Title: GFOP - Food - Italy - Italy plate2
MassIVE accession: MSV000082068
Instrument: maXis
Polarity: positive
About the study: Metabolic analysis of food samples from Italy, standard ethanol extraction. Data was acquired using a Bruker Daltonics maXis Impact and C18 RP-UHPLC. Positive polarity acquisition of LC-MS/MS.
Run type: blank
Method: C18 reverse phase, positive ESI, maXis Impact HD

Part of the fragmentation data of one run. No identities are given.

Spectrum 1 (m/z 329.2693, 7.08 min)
- 312.3258, 100
- 88.0758, 47
- 106.0866, 35

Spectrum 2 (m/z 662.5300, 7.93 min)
- 520.5109, 100
- 502.4985, 90
- 206.1896, 85
- 208.2054, 70
- 521.5117, 44
- 500.4835, 42
- 336.3261, 36
- 503.5007, 33
- 207.1946, 18
- 501.4878, 15
- 209.2098, 11
- 337.3293, 9
- 522.5131, 8
- 504.5087, 7
- 234.2199, 7
- 643.5141, 6
- 312.3239, 6
- 518.4963, 6

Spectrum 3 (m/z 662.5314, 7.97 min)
- 520.5093, 100
- 502.4957, 87
- 206.1917, 58
- 208.2049, 53
- 521.5129, 38
- 500.4821, 30
- 503.5010, 27
- 336.3258, 23
- 209.2088, 17
- 207.1941, 16
- 501.4836, 15
- 337.3305, 9
- 600.4750, 7
- 522.5200, 7
- 135.1168, 5
- 234.2224, 5
- 518.4904, 5
- 504.5052, 5

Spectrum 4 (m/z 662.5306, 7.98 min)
- 520.5104, 100
- 502.5010, 92
- 206.1905, 69
- 208.2070, 66
- 503.5020, 33
- 500.4819, 29
- 521.5138, 28
- 336.3269, 22
- 209.2097, 14
- 501.4902, 12
- 207.1971, 11
- 504.5036, 8
- 109.1032, 6
- 337.3293, 6
- 522.5234, 5
- 643.5188, 5
- 600.4733, 4
- 234.2166, 4

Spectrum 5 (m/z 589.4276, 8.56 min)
- 589.4282, 100
- 587.5532, 30
- 558.0165, 3

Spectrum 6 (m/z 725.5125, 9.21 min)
- 184.0735, 100
- 599.5021, 35
- 664.4703, 25
- 540.4745, 23
- 148.9967, 19
- 723.5367, 15
- 723.4984, 15
- 597.4858, 11
- 600.5080, 10
- 665.4734, 9
- 575.5086, 8
- 541.4838, 7
- 146.9811, 6
- 263.2385, 6
- 598.4943, 5
- 601.5150, 5
- 123.1186, 4
- 86.0975, 4

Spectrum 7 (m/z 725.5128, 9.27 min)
- 184.0732, 100
- 599.5046, 32
- 148.9975, 19
- 540.4749, 18
- 664.4709, 17
- 723.4905, 15
- 600.5062, 13
- 597.4855, 10
- 665.4675, 9
- 541.4794, 9
- 575.5039, 7
- 146.9850, 5
- 263.2372, 5
- 601.5154, 4
- 598.4886, 4
- 337.2753, 4
- 123.1172, 3
- 576.5110, 3

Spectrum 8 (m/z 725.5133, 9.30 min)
- 184.0731, 100
- 599.5043, 35
- 540.4794, 26
- 664.4671, 21
- 148.9959, 20
- 723.4931, 18
- 597.4855, 15
- 600.5066, 15
- 541.4765, 9
- 598.4861, 9
- 665.4793, 8
- 337.2734, 7
- 575.5095, 7
- 666.4766, 6
- 263.2374, 5
- 183.0432, 5
- 146.9792, 5
- 185.0771, 4

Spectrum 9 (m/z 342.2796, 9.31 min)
- 184.0732, 100
- 206.1895, 75
- 124.9994, 36
- 340.3940, 20
- 207.1920, 14
- 86.0974, 9
- 234.2233, 9
- 185.0733, 8
- 312.3274, 6
- 108.0820, 5

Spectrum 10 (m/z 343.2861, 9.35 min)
- 184.0728, 100
- 206.1902, 56
- 125.0010, 27
- 208.2048, 13
- 108.0806, 9
- 185.0767, 9
- 86.0987, 8
- 207.1938, 6
- 340.3904, 5
- 341.3943, 5
- 234.2262, 4

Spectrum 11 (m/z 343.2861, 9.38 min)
- 184.0730, 100
- 206.1899, 50
- 124.9991, 29
- 208.2072, 25
- 185.0760, 11
- 207.1929, 9
- 94.0636, 6
- 86.0972, 6
- 341.4022, 5
- 108.0809, 5

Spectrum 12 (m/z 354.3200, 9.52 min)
- 184.0731, 100
- 208.2067, 65
- 124.9985, 14
- 209.2068, 9
- 312.3268, 5
- 185.0765, 5
- 285.0013, 4
- 113.0784, 3

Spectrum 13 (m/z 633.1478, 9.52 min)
- 633.1505, 100
- 357.0668, 17
- 223.0631, 11
- 355.0703, 10
- 301.0582, 7
- 299.0606, 7
- 356.0703, 7
- 225.0456, 6
- 358.0668, 4
- 224.0658, 4
- 300.0587, 4
- 287.0071, 4
- 361.0247, 4
- 286.0120, 4
- 285.0093, 3
- 359.0289, 3
- 431.0852, 3
- 227.0388, 2

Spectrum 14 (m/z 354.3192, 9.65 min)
- 184.0736, 100
- 208.2063, 61
- 125.0009, 14
- 209.2095, 9
- 86.0958, 6
- 312.3260, 5
- 185.0769, 4
- 104.1083, 3
- 98.9849, 3
- 107.0846, 3
- 117.0742, 2
- 61.0140, 2

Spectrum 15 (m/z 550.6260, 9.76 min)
- 550.6283, 100
- 298.3117, 5
- 283.2690, 4

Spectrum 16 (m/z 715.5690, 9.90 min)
- 184.0727, 100
- 575.5030, 46
- 576.5063, 16
- 234.2216, 12
- 185.0744, 6
- 528.5120, 6
- 577.5131, 5
- 313.2744, 4
- 206.1931, 3
- 239.2368, 3
- 529.5191, 3
- 95.0873, 2
- 263.2369, 2
- 599.4913, 2
- 262.2528, 2

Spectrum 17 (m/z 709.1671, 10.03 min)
- 707.1689, 100
- 184.0734, 93
- 709.1650, 49
- 185.0752, 29
- 186.0779, 10
- 568.5076, 7
- 569.5089, 6
- 124.9999, 5
- 666.4858, 5
- 164.0082, 5
- 645.6373, 4
- 706.5830, 4

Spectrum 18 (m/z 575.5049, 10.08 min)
- 573.4969, 100
- 575.5071, 28
- 133.0984, 5
- 83.0850, 4
- 239.2325, 4
- 95.0871, 4
- 263.2409, 4
- 573.3925, 4

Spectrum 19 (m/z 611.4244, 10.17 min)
- 611.4243, 100
- 609.3463, 6
- 283.2651, 4

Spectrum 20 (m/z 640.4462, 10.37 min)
- 640.4421, 100
- 283.2635, 13
- 311.2978, 5

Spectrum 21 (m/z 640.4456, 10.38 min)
- 640.4447, 100
- 283.2635, 7
- 203.0504, 4

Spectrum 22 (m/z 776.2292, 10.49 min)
- 355.0685, 100
- 299.0611, 45
- 359.0274, 37
- 184.0730, 33
- 356.0701, 31
- 223.0644, 26
- 371.1012, 26
- 429.0885, 23
- 285.0099, 20
- 357.0687, 17
- 281.0506, 14
- 300.0624, 12
- 225.0435, 12
- 266.9990, 10
- 360.0263, 9
- 167.0553, 9
- 297.0807, 8
- 341.0167, 8

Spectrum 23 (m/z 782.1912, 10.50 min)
- 184.0730, 100
- 782.1870, 33
- 357.0697, 5
- 356.0703, 4
- 185.0775, 3
- 358.0681, 3
- 373.1016, 3
- 599.5067, 3
- 360.0345, 2
- 223.0627, 2
- 125.0008, 2
- 359.0292, 2

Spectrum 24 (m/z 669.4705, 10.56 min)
- 669.4658, 100
- 575.5016, 4

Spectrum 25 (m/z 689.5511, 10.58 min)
- 643.5425, 100
- 407.2932, 62
- 644.5458, 61
- 689.5478, 60
- 206.1905, 45
- 234.2216, 44
- 528.5120, 40
- 548.5376, 39
- 645.5479, 26
- 530.5320, 24
- 561.4924, 19
- 361.2831, 18
- 305.2463, 16
- 531.5363, 15
- 529.5236, 12
- 236.2393, 12
- 408.2969, 12
- 235.2246, 12

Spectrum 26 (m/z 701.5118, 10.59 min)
- 184.0736, 100
- 575.5038, 40
- 576.5064, 16
- 185.0756, 5
- 313.2747, 3
- 577.5093, 3
- 239.2372, 3
- 183.0427, 3
- 337.2784, 2

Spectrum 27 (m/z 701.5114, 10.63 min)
- 184.0731, 100
- 575.5040, 39
- 576.5060, 20
- 185.0761, 5
- 263.2357, 4
- 577.5114, 4
- 183.0397, 4
- 239.2375, 4
- 313.2746, 3
- 95.0864, 3
- 124.9994, 3
- 109.1010, 3
- 337.2704, 2

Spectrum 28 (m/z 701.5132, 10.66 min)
- 184.0733, 100
- 575.5037, 47
- 576.5083, 17
- 313.2740, 5
- 185.0779, 4
- 109.1005, 3
- 239.2373, 3
- 183.0406, 3
- 337.2768, 3
- 155.0103, 2
- 577.5159, 2
- 263.2346, 2

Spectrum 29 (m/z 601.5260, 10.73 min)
- 601.5294, 100

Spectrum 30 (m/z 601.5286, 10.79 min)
- 601.5284, 100
- 557.5017, 3
- 598.5717, 3
